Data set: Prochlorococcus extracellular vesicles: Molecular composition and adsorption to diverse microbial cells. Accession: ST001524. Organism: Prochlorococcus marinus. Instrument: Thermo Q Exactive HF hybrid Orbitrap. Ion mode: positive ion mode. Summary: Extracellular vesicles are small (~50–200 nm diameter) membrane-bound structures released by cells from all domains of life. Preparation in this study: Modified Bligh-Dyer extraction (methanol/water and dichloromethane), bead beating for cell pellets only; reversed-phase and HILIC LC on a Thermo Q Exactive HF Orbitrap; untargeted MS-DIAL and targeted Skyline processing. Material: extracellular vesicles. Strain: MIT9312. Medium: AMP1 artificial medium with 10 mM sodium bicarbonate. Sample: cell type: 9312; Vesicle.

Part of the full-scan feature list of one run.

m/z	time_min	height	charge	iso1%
650.761	23.30	2.0e5	-	-
603.819	23.32	4.5e5	-	-
829.790	23.32	4.4e5	-	-
792.295	23.32	3.8e5	-	-
581.838	23.32	3.1e5	-	-
623.781	23.32	2.9e5	-	-
568.842	23.32	2.3e5	-	-
111.092	23.32	1.3e5	-	-
847.753	23.32	1.3e5	-	-
102.975	23.33	4.5e5	-	-
805.258	23.33	3.5e5	-	-
576.296	23.33	2.2e5	-	-
776.807	23.33	1.3e5	-	-
210.943	23.35	3.6e5	-	-
782.738	23.35	2.8e5	-	-
785.247	23.35	2.8e5	-	-
561.829	23.35	2.5e5	-	-
834.786	23.36	3.0e5	-	-
816.750	23.36	1.3e5	-	-
443.904	23.38	6.6e5	-	-
316.907	23.38	4.7e5	-	-
224.011	23.38	3.6e5	-	-
448.888	23.38	3.3e5	-	-
704.780	23.38	3.0e5	-	-
293.954	23.38	3.0e5	-	-
824.802	23.38	2.8e5	-	-
128.904	23.38	1.2e5	-	-
854.796	23.39	6.5e5	-	-
717.331	23.39	5.9e5	-	-
541.819	23.39	5.7e5	-	-
638.797	23.39	4.8e5	-	-
686.330	23.39	3.9e5	-	-
849.722	23.39	2.9e5	-	-
783.275	23.39	1.4e5	-	-
762.834	23.39	1.2e5	-	-
844.306	23.39	1.2e5	-	-
275.939	23.40	6.2e5	-	-
95.044	23.40	2.6e5	-	-
576.834	23.40	2.5e5	-	-
242.914	23.40	1.1e5	-	-
763.267	23.42	4.5e5	-	-
790.823	23.42	4.0e5	-	-
770.813	23.42	3.9e5	-	-
616.852	23.42	3.7e5	-	-
492.852	23.42	3.0e5	-	-
802.820	23.43	6.5e5	-	-
743.759	23.43	5.6e5	-	-
209.942	23.43	5.6e5	-	-
834.285	23.43	4.1e5	-	-
594.870	23.43	3.3e5	-	-
598.816	23.43	3.2e5	-	-
878.249	23.43	3.0e5	-	-
794.266	23.45	4.5e5	-	-
827.240	23.45	4.5e5	-	-
682.798	23.45	3.2e5	-	-
796.241	23.45	2.8e5	-	-
860.212	23.45	2.8e5	-	-
460.859	23.45	2.4e5	-	-
873.756	23.45	1.9e5	-	-
170.983	23.46	4.3e5	-	-
421.901	23.48	5.2e5	-	-
470.870	23.48	3.5e5	-	-
660.817	23.48	1.7e5	-	-
100.076	23.48	1.3e5	-	-
316.921	23.49	4.5e5	-	-
122.547	23.49	3.3e5	-	-
823.295	23.51	6.3e5	-	-
748.331	23.51	5.9e5	-	-
594.833	23.51	4.8e5	-	-
820.821	23.51	3.1e5	-	-
601.847	23.52	4.9e5	-	-
603.819	23.52	4.1e5	-	-
803.285	23.52	4.1e5	-	-
867.259	23.52	4.0e5	-	-
712.259	23.52	3.9e5	-	-
887.267	23.52	3.3e5	-	-
675.340	23.52	3.2e5	-	-
730.294	23.52	3.2e5	-	-
579.866	23.52	3.1e5	-	-
840.782	23.52	3.0e5	-	-
111.056	23.52	2.8e5	-	-
898.259	23.52	1.6e5	-	-
504.805	23.52	1.3e5	-	-
337.945	23.52	1.2e5	-	-
776.808	23.52	1.1e5	-	-
590.856	23.54	4.7e5	-	-
612.838	23.54	4.6e5	-	-
899.730	23.54	4.4e5	-	-
845.277	23.54	4.3e5	-	-
740.817	23.54	4.1e5	-	-
856.267	23.54	3.4e5	-	-
828.743	23.54	3.0e5	-	-
752.276	23.54	3.0e5	-	-
878.751	23.54	2.8e5	-	-
745.808	23.54	2.6e5	-	-
810.742	23.54	1.3e5	-	-
744.797	23.54	1.1e5	-	-
634.819	23.55	6.5e5	-	-
879.721	23.55	5.8e5	-	-
876.276	23.55	4.7e5	2	70
